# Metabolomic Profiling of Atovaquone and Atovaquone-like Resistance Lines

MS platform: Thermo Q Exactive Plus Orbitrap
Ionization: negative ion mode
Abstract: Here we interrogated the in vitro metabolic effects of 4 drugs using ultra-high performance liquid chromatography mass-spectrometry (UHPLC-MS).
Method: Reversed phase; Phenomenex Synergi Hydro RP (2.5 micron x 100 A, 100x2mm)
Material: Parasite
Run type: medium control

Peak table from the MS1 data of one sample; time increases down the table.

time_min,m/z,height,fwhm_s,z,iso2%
18.58,593.381,9.7e4,5,-,-
18.58,277.192,8.3e4,11,-,-
18.59,402.211,2.7e5,7,1,-
18.59,257.187,2.2e5,16,-,-
18.59,341.208,2.0e5,8,1,-
18.59,279.208,1.9e5,12,-,-
18.59,381.276,1.6e5,7,1,-
18.59,290.197,1.4e5,8,-,-
18.59,401.215,1.3e5,7,-,-
18.59,384.312,1.0e5,11,-,-
18.60,281.187,1.0e5,16,-,-
18.60,262.181,1.0e5,27,-,-
18.60,277.169,8.8e4,6,-,-
18.60,266.134,8.6e4,15,-,-
18.62,301.213,2.2e5,10,1,-
18.63,540.402,1.2e5,12,1,-
18.63,341.985,8.3e4,5,-,-
18.64,373.263,4.4e5,7,1,32
18.64,397.307,3.6e5,9,1,-
18.64,370.223,1.4e5,8,1,-
18.64,383.292,1.3e5,7,1,-
18.64,303.192,1.3e5,14,-,-
18.64,372.276,1.2e5,7,-,-
18.64,479.385,1.2e5,5,1,-
18.64,356.281,1.1e5,11,-,-
18.64,346.179,9.9e4,7,-,-
18.64,379.224,9.5e4,8,-,-
18.64,457.401,8.8e4,21,-,-
18.65,390.226,9.0e4,7,-,-
18.66,305.173,2.9e5,5,1,-
18.66,481.401,2.5e5,5,1,-
18.66,441.334,2.3e5,6,1,-
18.66,426.323,1.0e5,11,1,-
18.66,404.227,9.4e4,8,-,-
18.67,424.307,2.5e5,6,1,-
18.67,511.375,1.2e5,36,1,-
18.68,425.339,5.4e5,5,1,-
18.68,442.318,1.0e5,7,1,-
18.69,319.216,5.9e5,7,1,35
18.69,318.184,4.6e5,9,1,33
18.69,283.239,1.4e5,8,1,-
18.69,510.391,1.4e5,7,1,-
18.69,371.292,1.0e5,16,-,-
18.72,326.197,4.1e5,15,-,-
18.72,371.255,2.6e5,11,1,-
18.72,388.232,1.6e5,8,-,-
18.72,298.166,1.4e5,15,-,-
18.72,293.187,9.6e4,12,-,-
18.72,351.229,8.7e4,9,-,-
18.72,387.236,8.4e4,7,-,-
18.72,427.986,8.2e4,5,-,-
18.73,366.301,6.4e5,6,1,-
18.73,327.229,3.8e5,8,1,-
18.73,293.164,2.0e5,13,1,31
18.73,310.275,1.9e5,5,1,-
18.73,317.208,1.2e5,8,-,-
18.74,347.211,2.6e5,7,1,27
18.74,311.234,1.8e5,28,1,-
18.74,251.213,1.6e5,7,-,-
18.75,840.163,2.0e5,6,1,-
18.75,638.953,1.4e5,5,-,-
18.76,288.174,1.1e5,7,-,-
18.76,262.145,8.8e4,7,-,-
18.77,342.301,4.4e5,8,1,-
18.77,252.197,2.3e5,10,-,-
18.77,250.181,1.4e5,15,-,-
18.78,315.229,4.7e5,15,1,-
18.78,291.185,1.8e5,14,-,-
18.78,255.208,1.3e5,14,-,-
18.78,251.096,1.2e5,5,-,-
18.78,308.260,1.1e5,5,-,-
18.78,338.198,1.1e5,27,-,-
18.78,266.153,8.5e4,13,-,-
18.78,299.198,8.2e4,8,-,-
18.79,302.197,5.3e5,7,1,-
18.79,345.240,1.3e5,9,-,-
18.80,350.197,1.3e5,8,-,-
18.80,508.375,1.2e5,7,1,-
18.82,317.200,5.9e5,7,1,35
18.82,334.250,4.5e5,7,1,-
18.82,368.317,3.3e5,7,1,-
18.82,370.227,1.6e5,7,1,-
18.82,542.417,9.9e4,6,1,-
18.82,720.529,8.9e4,4,-,-
18.83,329.245,5.2e5,7,1,-
18.83,324.179,2.5e5,6,1,-
18.83,278.153,2.4e5,7,1,32
18.83,469.328,2.3e5,8,1,-
18.83,485.360,2.3e5,5,1,-
18.83,305.200,1.9e5,6,-,-
18.83,384.239,1.8e5,17,1,-
18.83,318.192,1.3e5,7,-,-
18.83,294.148,1.3e5,7,-,-
18.83,524.407,1.2e5,6,1,-
18.83,541.386,1.1e5,6,1,-
18.86,319.216,5.9e5,6,1,-
18.86,346.179,3.0e5,6,1,34
18.86,553.386,2.8e5,5,1,-
18.86,348.201,2.8e5,8,-,-
18.86,294.171,2.3e5,10,1,-
18.86,372.220,2.2e5,6,1,-
18.86,357.276,2.2e5,8,1,-
18.86,392.206,2.1e5,6,1,-
18.86,416.227,1.9e5,6,1,-
18.86,308.187,1.5e5,13,-,-
18.86,347.204,1.4e5,7,-,-
18.86,537.354,1.3e5,6,1,-
18.86,250.217,1.1e5,5,-,-
18.86,621.412,9.6e4,4,-,-
18.86,434.310,8.3e4,6,-,-
18.86,304.194,8.2e4,6,-,-
18.86,415.231,8.2e4,5,-,-
18.86,526.459,8.0e4,24,-,-
18.87,381.276,3.5e5,8,1,-
18.89,365.245,3.6e5,6,1,-
18.90,374.308,5.8e5,6,1,-
18.90,444.973,3.3e5,6,1,-
18.90,394.294,1.6e5,6,-,-
18.90,332.244,1.5e5,6,-,-
18.90,362.255,1.4e5,8,1,-
18.90,373.312,1.2e5,6,-,-
18.90,418.315,1.1e5,6,1,-
18.90,471.344,1.1e5,11,1,-
18.90,346.260,9.7e4,12,-,-
18.91,286.202,3.5e5,17,-,-
18.91,395.328,2.2e5,6,1,-
18.92,264.137,4.2e5,6,1,33
18.92,275.187,1.9e5,9,1,-
18.92,267.160,1.5e5,14,1,-
18.92,541.458,1.4e5,4,1,-
18.93,455.313,2.0e5,8,-,-
18.93,579.511,1.7e5,5,1,-
18.93,577.422,8.0e4,5,-,-
18.94,330.184,3.6e5,6,1,43
18.94,521.360,1.1e5,6,-,-
18.95,493.365,2.5e5,6,1,-
18.95,296.206,1.0e5,13,-,-
18.95,408.312,8.8e4,6,-,-
18.96,353.281,3.4e5,8,1,-
18.96,391.273,1.7e5,8,1,-
18.96,304.213,1.3e5,8,-,-
18.96,260.142,9.5e4,7,-,-
18.96,384.312,9.0e4,16,-,-
18.96,382.260,8.7e4,6,-,-
18.97,385.307,3.1e5,6,1,-
18.97,359.211,2.4e5,11,1,29
18.97,399.250,1.7e5,17,1,-
18.97,509.396,1.5e5,6,1,-
18.97,375.206,1.3e5,6,-,-
18.97,285.218,1.2e5,29,-,-
18.97,550.386,9.7e4,12,-,-
18.98,320.200,3.9e5,26,1,31
18.98,316.168,2.4e5,16,1,30
18.98,323.234,1.8e5,14,1,-
18.98,358.224,1.6e5,72,1,-
18.99,284.223,4.2e5,10,1,-
18.99,328.213,3.5e5,57,-,-
18.99,890.160,3.2e5,5,1,-
18.99,357.240,3.1e5,13,1,-
18.99,688.950,2.7e5,5,1,-
18.99,343.971,2.2e5,5,-,-
18.99,333.195,1.5e5,11,-,-
18.99,525.391,1.3e5,6,-,-
18.99,344.212,1.0e5,5,-,-
18.99,434.266,1.0e5,6,-,-
18.99,537.391,9.9e4,7,-,-
18.99,308.235,9.9e4,6,-,-
18.99,380.244,9.9e4,8,-,-
18.99,624.954,8.7e4,5,-,-
19.00,407.255,1.7e5,6,1,-
19.02,331.179,6.0e5,11,-,-
19.02,295.203,5.7e5,15,-,-
19.02,333.177,1.9e5,11,-,-
19.02,522.355,1.7e5,11,1,-
19.02,253.145,1.5e5,6,-,-
19.03,330.229,3.8e5,8,1,-
19.03,314.234,2.9e5,8,1,-
19.03,355.224,2.8e5,13,1,-
19.03,318.229,1.7e5,8,1,-
19.03,352.249,1.4e5,8,-,-
19.03,372.239,1.3e5,33,-,-
19.03,471.380,8.7e4,8,-,-
19.04,444.053,2.1e5,5,-,-
19.05,402.006,5.3e5,5,1,-
19.05,460.029,1.2e5,5,-,-
19.05,592.396,1.1e5,5,1,-
19.05,306.184,1.0e5,6,-,-
19.06,309.219,4.1e5,8,1,-
19.06,311.975,2.8e5,5,-,-
19.06,402.211,2.3e5,6,1,-
19.06,309.171,1.8e5,10,1,-
19.06,368.244,1.5e5,37,-,-
19.06,345.195,1.5e5,8,-,-
19.06,318.192,1.5e5,6,-,-
19.06,366.229,1.4e5,24,1,-
19.06,346.223,1.3e5,8,-,-
19.06,579.402,1.2e5,14,1,-
19.06,526.386,1.2e5,12,1,-
19.06,378.190,1.1e5,6,-,-
19.06,401.215,1.1e5,6,-,-
19.07,335.211,6.1e5,12,1,33
19.07,349.226,2.4e5,8,-,-
19.07,278.176,2.3e5,17,1,-
19.07,258.207,1.0e5,8,-,-
19.07,596.428,9.5e4,10,1,-
19.07,294.184,9.0e4,9,-,-
19.08,396.323,3.2e5,6,1,-
19.08,313.250,1.3e5,8,-,-
19.08,329.153,9.6e4,6,-,-
19.09,374.308,4.4e5,8,1,-
19.09,283.239,3.7e5,7,1,-
19.09,645.460,3.1e5,5,1,-
19.09,371.291,2.3e5,7,1,-
19.09,423.323,2.3e5,12,1,-
19.09,394.294,1.5e5,8,-,-
19.09,596.537,1.4e5,5,1,-
19.09,418.315,1.3e5,8,-,-
19.09,413.339,1.2e5,9,1,-
19.09,392.206,9.1e4,8,-,-
19.09,508.375,8.6e4,8,-,-
19.10,697.539,4.5e5,5,1,-
19.10,575.418,3.3e5,6,1,11
19.10,373.312,1.0e5,8,-,-
19.10,659.475,8.4e4,5,1,-
19.11,702.518,3.8e5,5,1,9
19.11,480.217,1.3e5,7,-,-
19.11,411.261,1.2e5,7,-,-
19.12,428.313,5.3e5,8,1,-
19.12,459.269,9.9e4,6,-,-
19.13,373.271,3.3e5,12,1,-
19.13,412.271,2.0e5,8,1,-
19.13,388.226,9.6e4,17,-,-
19.13,404.269,9.4e4,12,-,-
19.14,448.326,1.3e5,8,1,-
19.14,636.460,9.2e4,6,1,-
19.14,269.187,4.0e5,6,1,-
19.14,305.164,2.6e5,6,1,32
19.14,509.359,2.4e5,8,-,-
19.14,313.213,2.2e5,9,1,-
19.14,368.292,1.7e5,6,1,-
19.14,329.208,1.0e5,6,-,-
19.14,496.339,9.1e4,6,1,-
19.15,303.229,1.6e5,6,-,-
19.17,316.249,4.5e5,6,-,-
19.17,325.213,1.6e5,6,-,-
19.17,292.205,1.4e5,6,-,-
19.17,256.228,1.0e5,5,-,-
19.17,362.255,9.7e4,6,-,-
19.17,302.234,9.0e4,8,-,-
19.18,389.258,4.0e5,7,1,30
19.18,395.328,2.1e5,6,1,-
19.18,493.365,1.9e5,5,1,-
19.18,354.265,1.2e5,7,-,-
19.20,494.970,3.1e5,5,1,-
19.20,368.969,3.0e5,5,-,-
19.20,940.156,2.9e5,5,1,-
19.21,325.250,3.4e5,6,1,-
19.21,301.205,2.8e5,5,1,33
19.21,738.947,2.5e5,6,1,-
19.21,307.203,9.5e4,8,-,-
19.21,332.200,8.3e4,8,-,-
19.21,364.214,8.1e4,12,-,-
19.22,360.239,4.1e5,8,1,12
19.22,336.195,3.8e5,6,1,28
19.22,379.260,1.3e5,8,-,-
19.23,380.244,4.0e5,6,1,-
19.23,297.218,2.1e5,20,-,-
19.23,480.344,1.7e5,10,1,-
19.24,593.526,1.6e5,7,1,-
19.25,592.542,8.6e4,4,1,-
19.26,668.486,3.2e5,5,1,-
19.26,432.331,2.9e5,10,1,-
19.26,415.318,2.8e5,15,1,-
19.27,408.309,5.3e5,7,1,-
19.27,362.284,4.3e5,5,1,32
19.27,650.475,4.2e5,5,1,-
19.27,357.276,3.5e5,6,1,-
19.27,403.237,3.3e5,6,1,26
19.27,453.370,3.0e5,7,1,-
19.27,716.534,2.6e5,5,1,-
19.27,422.294,2.4e5,6,1,-
19.27,609.521,2.1e5,6,1,-
19.27,386.328,1.9e5,6,-,-
19.27,675.602,1.7e5,5,1,-
19.27,543.474,1.7e5,4,1,-
19.27,634.480,1.6e5,6,1,-
19.27,666.470,1.6e5,5,1,-
19.27,431.334,1.5e5,9,-,-
19.27,334.902,1.5e5,6,-,-
19.27,322.185,1.4e5,7,-,-
19.27,430.256,1.4e5,6,-,-
19.27,723.565,1.4e5,6,1,-
19.27,425.219,1.3e5,5,-,-
19.27,298.163,1.3e5,6,-,-
19.27,333.231,1.2e5,7,-,-
19.27,694.574,1.2e5,5,1,-
19.27,332.905,1.2e5,6,-,-
19.27,553.458,1.1e5,6,-,-
19.27,721.549,1.1e5,6,1,-
19.27,611.537,1.0e5,7,1,-
19.27,306.207,9.4e4,11,-,-
19.27,594.412,8.8e4,9,-,-
19.27,384.265,8.6e4,6,-,-
19.27,322.202,8.5e4,47,-,-
19.27,485.432,8.3e4,6,-,-
19.27,648.460,8.2e4,6,1,-
19.27,680.595,8.0e4,6,1,-
19.28,449.263,3.4e5,6,1,-
19.28,757.510,2.8e5,4,1,-
19.28,467.185,2.8e5,6,1,-
19.28,667.502,2.7e5,7,1,-
19.28,331.216,2.6e5,7,1,36
19.28,320.223,2.4e5,7,-,-
19.28,652.491,2.4e5,5,1,-
19.28,716.556,2.0e5,5,1,-
19.28,338.234,1.4e5,13,-,-
19.28,576.402,1.2e5,5,1,-
19.28,309.171,1.2e5,6,-,-
19.28,382.260,1.2e5,29,-,-
19.28,665.523,1.0e5,5,1,-
19.28,719.534,9.3e4,6,-,-
19.29,362.235,1.6e5,7,1,-
19.29,730.501,1.6e5,5,1,-
19.29,663.470,1.3e5,7,1,-
19.29,663.507,1.2e5,5,1,-
19.29,393.349,8.1e4,7,-,-
19.30,260.187,1.9e5,7,-,-
19.30,662.584,1.8e5,5,1,-
19.32,703.538,3.1e5,5,1,-
19.32,304.192,2.1e5,5,1,-
19.32,263.213,1.6e5,6,-,-
19.32,672.460,1.1e5,5,1,-
19.32,717.518,1.0e5,5,1,-
19.33,335.270,5.0e5,6,-,-
19.33,435.286,3.1e5,7,1,-
19.33,373.244,1.3e5,9,-,-
19.33,301.250,9.3e4,7,-,-
19.34,526.386,9.0e4,11,-,-
19.35,636.532,3.4e5,5,1,-
19.36,324.218,4.0e5,9,1,-
19.36,355.224,2.8e5,6,1,-
19.36,280.179,1.7e5,6,-,-
19.36,323.234,1.6e5,8,-,-
19.36,537.402,1.3e5,4,1,-
19.36,336.274,9.9e4,6,-,-
19.37,536.370,4.7e5,6,1,-
19.37,394.260,4.3e5,6,1,-
19.37,566.417,1.6e5,5,1,-
19.37,372.214,1.5e5,6,-,-
19.37,469.328,1.4e5,6,1,-
19.37,609.460,1.1e5,5,1,-
19.37,413.266,9.8e4,12,-,-
19.37,318.229,9.1e4,8,-,-
19.37,333.201,9.0e4,5,-,-
19.38,349.250,5.3e5,8,1,-
19.39,409.271,1.3e5,11,1,-
19.39,604.470,8.2e4,5,1,-
19.40,334.239,4.4e5,6,1,-
19.40,373.220,1.8e5,6,-,-
19.40,537.391,1.7e5,5,1,-
19.40,304.169,1.2e5,6,-,-
19.40,568.433,8.8e4,8,-,-
19.40,370.215,8.2e4,6,1,-
19.41,374.216,4.1e5,6,1,-
19.41,371.255,3.4e5,9,-,-
19.41,350.195,3.2e5,5,1,-
19.41,385.227,2.3e5,8,-,-
19.41,300.237,2.2e5,16,-,-
19.41,385.307,1.9e5,6,1,-
19.41,347.211,1.4e5,8,-,-
19.41,788.944,1.4e5,5,-,-
19.41,274.202,1.2e5,8,-,-
19.41,990.153,1.2e5,6,1,-
19.41,551.407,1.1e5,8,-,-
19.41,495.344,9.4e4,7,-,-
19.41,494.396,8.2e4,7,-,-
19.42,393.968,3.5e5,3,-,-
19.42,316.249,2.9e5,6,1,-
19.42,305.208,1.5e5,6,-,-
19.43,285.126,1.0e5,5,-,-
19.43,347.234,9.4e4,12,-,-
19.43,425.266,8.2e4,11,-,-
19.44,316.169,1.4e5,8,-,-
19.44,294.207,1.3e5,19,-,-
19.44,375.242,1.1e5,11,-,-
19.44,293.187,1.0e5,8,-,-
19.45,323.271,1.5e5,8,1,-
19.47,384.239,1.3e5,8,-,-
19.48,544.966,5.1e5,5,1,-
19.48,330.229,5.0e5,12,1,-
19.48,330.184,2.3e5,7,1,32
19.48,425.339,1.7e5,12,1,-
19.48,386.255,1.0e5,24,-,-
19.48,470.396,9.9e4,14,-,-
19.49,397.271,1.7e5,18,-,-
19.49,306.184,1.6e5,12,-,-
19.49,445.320,1.4e5,6,-,-
19.49,290.176,1.4e5,6,-,-
19.49,457.365,1.2e5,10,1,-
19.49,471.361,1.0e5,7,1,-
